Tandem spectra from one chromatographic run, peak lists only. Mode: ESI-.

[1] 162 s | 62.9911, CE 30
62.9841|1000
62.9909|299

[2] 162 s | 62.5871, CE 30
61.9869|1000
62.9839|38
62.9910|11

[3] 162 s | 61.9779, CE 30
61.9870|1000

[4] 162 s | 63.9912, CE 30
63.9913|1000

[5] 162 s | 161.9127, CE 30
61.9870|75
115.9196|1000
161.9127|303

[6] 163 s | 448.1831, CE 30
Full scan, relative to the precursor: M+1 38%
61.9870|1000

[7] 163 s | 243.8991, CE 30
61.9870|1000
151.9129|27
197.9060|441
215.9198|25
243.8993|436

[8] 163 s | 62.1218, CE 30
61.9870|1000

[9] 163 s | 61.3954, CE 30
61.3933|834
61.3974|612
61.5802|380
61.8507|500
61.8547|1000

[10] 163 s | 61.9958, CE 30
61.9870|1000

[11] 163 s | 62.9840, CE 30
62.9841|1000
62.9910|301

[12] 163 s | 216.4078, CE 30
59.0126|203
61.9870|258
124.8903|373
175.0242|665
188.8946|1000
199.0641|186

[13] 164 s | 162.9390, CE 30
61.9870|1000
116.9197|158

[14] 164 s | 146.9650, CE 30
61.9870|1000

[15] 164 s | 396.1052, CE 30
61.9870|1000
311.1694|26

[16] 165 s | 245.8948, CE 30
61.9870|1000
153.9076|23
199.9013|400
245.8948|334

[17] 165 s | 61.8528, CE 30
61.9870|1000

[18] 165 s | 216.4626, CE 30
108.1045|250
111.0079|270
124.8906|930
148.8575|272
170.8842|309
175.0247|223
188.8946|1000
210.0042|224

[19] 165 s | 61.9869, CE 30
61.9870|1000

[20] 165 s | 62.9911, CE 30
62.9841|1000
62.9909|300

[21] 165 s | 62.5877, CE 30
61.9869|1000
62.9839|27
62.9909|8

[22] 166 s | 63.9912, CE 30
63.9913|1000

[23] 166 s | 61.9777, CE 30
61.9870|1000

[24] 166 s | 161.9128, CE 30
61.9870|64
115.9196|1000
161.9128|275

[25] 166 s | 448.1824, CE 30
61.9870|1000

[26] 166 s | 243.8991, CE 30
61.9870|1000
103.9191|22
151.9134|23
197.9060|448
215.9199|23
243.8994|465

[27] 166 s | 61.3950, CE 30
61.3951|1000
61.4206|129
61.5799|174
61.8527|457

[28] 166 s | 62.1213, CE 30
61.9870|1000

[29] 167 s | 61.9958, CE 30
61.9870|1000

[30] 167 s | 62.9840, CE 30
62.9841|1000
62.9911|311

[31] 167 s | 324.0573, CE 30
61.9870|1000
175.0243|67

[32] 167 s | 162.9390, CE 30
61.9870|1000
116.9197|150

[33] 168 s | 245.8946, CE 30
61.9870|1000
153.9081|21
199.9013|397
245.8949|375

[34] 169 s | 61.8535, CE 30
61.9870|1000

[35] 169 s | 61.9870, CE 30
61.9870|1000

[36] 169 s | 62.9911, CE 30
62.9841|1000
62.9908|299

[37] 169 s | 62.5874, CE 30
61.9869|1000
62.9839|24
62.9909|7

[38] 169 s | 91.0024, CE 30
50.1026|963
87.9264|1000

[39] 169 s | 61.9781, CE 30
61.9870|1000

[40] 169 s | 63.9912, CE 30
63.9913|1000

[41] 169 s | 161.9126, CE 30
61.9870|58
115.9196|1000
161.9128|295

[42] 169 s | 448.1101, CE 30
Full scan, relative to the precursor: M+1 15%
61.9870|1000

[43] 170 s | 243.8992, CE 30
61.9870|1000
103.9190|27
151.9134|26
197.9060|445
215.9200|23
243.8994|418

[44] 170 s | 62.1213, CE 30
61.9870|1000

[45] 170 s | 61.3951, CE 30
61.3940|599
61.3978|133
61.4206|86
61.5780|193
61.8529|1000

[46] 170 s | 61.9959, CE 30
61.9870|1000

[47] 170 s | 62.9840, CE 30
62.9841|1000
62.9911|315

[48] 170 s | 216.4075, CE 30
124.8905|431
137.0532|211
188.8939|1000
206.0290|244

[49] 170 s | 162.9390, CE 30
61.9870|1000
116.9197|153

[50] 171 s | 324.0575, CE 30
61.9870|1000
175.0242|68

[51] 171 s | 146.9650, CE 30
61.9871|1000

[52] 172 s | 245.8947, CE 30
61.9870|1000
153.9082|21
199.9013|425
245.8948|411

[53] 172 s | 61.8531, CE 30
61.9870|1000

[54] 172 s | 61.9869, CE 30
61.9870|1000

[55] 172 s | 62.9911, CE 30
62.9841|1000
62.9908|284

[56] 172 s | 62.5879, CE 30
61.9869|1000
62.9839|24
62.9910|8

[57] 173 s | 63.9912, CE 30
63.9913|1000

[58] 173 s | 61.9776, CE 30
61.9870|1000

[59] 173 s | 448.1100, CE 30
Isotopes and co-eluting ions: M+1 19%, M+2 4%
61.9870|1000

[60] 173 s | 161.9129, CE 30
61.9870|59
115.9196|1000
161.9128|285

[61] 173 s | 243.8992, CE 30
61.9870|1000
103.9190|24
151.9130|28
197.9060|435
243.8994|365

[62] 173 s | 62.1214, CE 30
61.9870|1000

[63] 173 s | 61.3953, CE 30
61.3942|1000
61.5774|128
61.5905|146
61.8534|522

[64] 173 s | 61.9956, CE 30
61.9870|1000

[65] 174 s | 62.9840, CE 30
62.9841|1000
62.9910|300

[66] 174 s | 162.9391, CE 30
61.9870|1000
116.9197|129

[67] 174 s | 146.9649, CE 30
61.9870|1000

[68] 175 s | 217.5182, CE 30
59.0126|1000
67.5365|214
85.0280|771
157.0138|656
202.6974|168

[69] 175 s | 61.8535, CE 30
61.9870|1000

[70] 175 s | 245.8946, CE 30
61.9870|1000
199.9013|395
245.8949|436

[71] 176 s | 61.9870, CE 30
61.9870|1000

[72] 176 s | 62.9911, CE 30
62.9841|1000
62.9910|302

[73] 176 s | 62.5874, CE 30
61.9869|1000
62.9839|25
62.9910|8

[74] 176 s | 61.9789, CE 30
61.9870|1000

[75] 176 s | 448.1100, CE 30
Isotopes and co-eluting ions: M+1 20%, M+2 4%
61.9870|1000

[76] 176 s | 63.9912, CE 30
63.9913|1000

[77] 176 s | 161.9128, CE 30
61.9871|62
115.9196|1000
161.9128|316

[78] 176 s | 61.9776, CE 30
61.9870|1000

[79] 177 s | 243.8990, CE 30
61.9870|1000
103.9190|25
151.9135|25
197.9060|469
215.9202|28
243.8993|459

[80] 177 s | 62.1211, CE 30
61.9870|1000

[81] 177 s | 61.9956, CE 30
61.9870|1000

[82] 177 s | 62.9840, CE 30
62.9841|1000
62.9910|309

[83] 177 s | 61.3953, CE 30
61.3943|544
61.4205|78
61.5773|59
61.8521|1000

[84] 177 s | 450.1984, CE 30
61.9870|1000
63.9913|118

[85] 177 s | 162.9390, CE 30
61.9870|1000
116.9197|120

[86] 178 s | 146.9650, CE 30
61.9871|1000

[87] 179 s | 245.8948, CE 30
61.9870|1000
199.9013|391
245.8949|383

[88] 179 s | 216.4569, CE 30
50.2062|161
50.4705|160
70.5876|157
85.0282|204
105.2290|159
105.7918|174
124.8899|903
146.3005|214
164.4940|168
188.8944|1000

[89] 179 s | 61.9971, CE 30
61.9870|1000

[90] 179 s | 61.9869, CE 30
61.9870|1000

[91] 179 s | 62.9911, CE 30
62.9841|1000
62.9909|299

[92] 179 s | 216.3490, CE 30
53.1624|528
61.9868|633
67.1281|535
78.1371|480
84.3027|596
103.1912|521
124.8900|1000
138.5226|504
188.8941|1000

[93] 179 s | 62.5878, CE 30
61.9869|1000
62.9839|28
62.9910|8

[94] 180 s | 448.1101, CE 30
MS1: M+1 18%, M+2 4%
61.9870|1000

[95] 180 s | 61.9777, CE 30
61.9870|1000

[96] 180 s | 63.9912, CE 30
63.9913|1000

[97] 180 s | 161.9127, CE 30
61.9870|57
115.9196|1000
161.9128|270

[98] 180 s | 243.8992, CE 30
61.9870|1000
103.9191|23
151.9135|26
197.9060|428
215.9202|25
243.8994|459

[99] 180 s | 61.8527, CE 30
61.9870|1000

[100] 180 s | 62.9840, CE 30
62.9841|1000
62.9909|301

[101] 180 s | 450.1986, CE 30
61.9870|1000
63.9913|104

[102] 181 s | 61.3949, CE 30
61.3941|798
61.8528|1000

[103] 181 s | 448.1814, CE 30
61.9870|1000

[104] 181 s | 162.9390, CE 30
61.9870|1000
116.9197|105

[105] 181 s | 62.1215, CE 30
61.9870|1000

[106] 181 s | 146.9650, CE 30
61.9871|1000

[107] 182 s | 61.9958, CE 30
61.9870|1000

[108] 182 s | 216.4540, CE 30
51.0844|195
59.0124|204
124.8901|452
188.8943|1000

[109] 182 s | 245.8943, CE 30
61.9870|1000
199.9012|398
245.8948|420

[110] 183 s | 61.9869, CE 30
61.9870|1000

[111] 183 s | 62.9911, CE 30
62.9841|1000
62.9910|310

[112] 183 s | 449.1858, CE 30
61.9870|1000
62.9841|21

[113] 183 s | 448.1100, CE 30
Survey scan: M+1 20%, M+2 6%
61.9870|1000

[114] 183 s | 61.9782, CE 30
61.9870|1000

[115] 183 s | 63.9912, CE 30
63.9913|1000

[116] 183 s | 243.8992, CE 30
61.9870|1000
103.9192|22
151.9134|24
197.9061|424
243.8994|438

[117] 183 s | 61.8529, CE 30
61.9870|1000

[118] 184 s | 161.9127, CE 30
61.9870|46
115.9196|1000
161.9128|326

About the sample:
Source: Arabidopsis thaliana
Instrument: Thermo Q Exactive HF hybrid Orbitrap
Preparation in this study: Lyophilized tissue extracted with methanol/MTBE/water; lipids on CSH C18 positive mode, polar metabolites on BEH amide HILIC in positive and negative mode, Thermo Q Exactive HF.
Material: plant tissue
Method: HILIC amide, negative mode
Dataset: Arabidopsis Nit1 knockout metabolomics
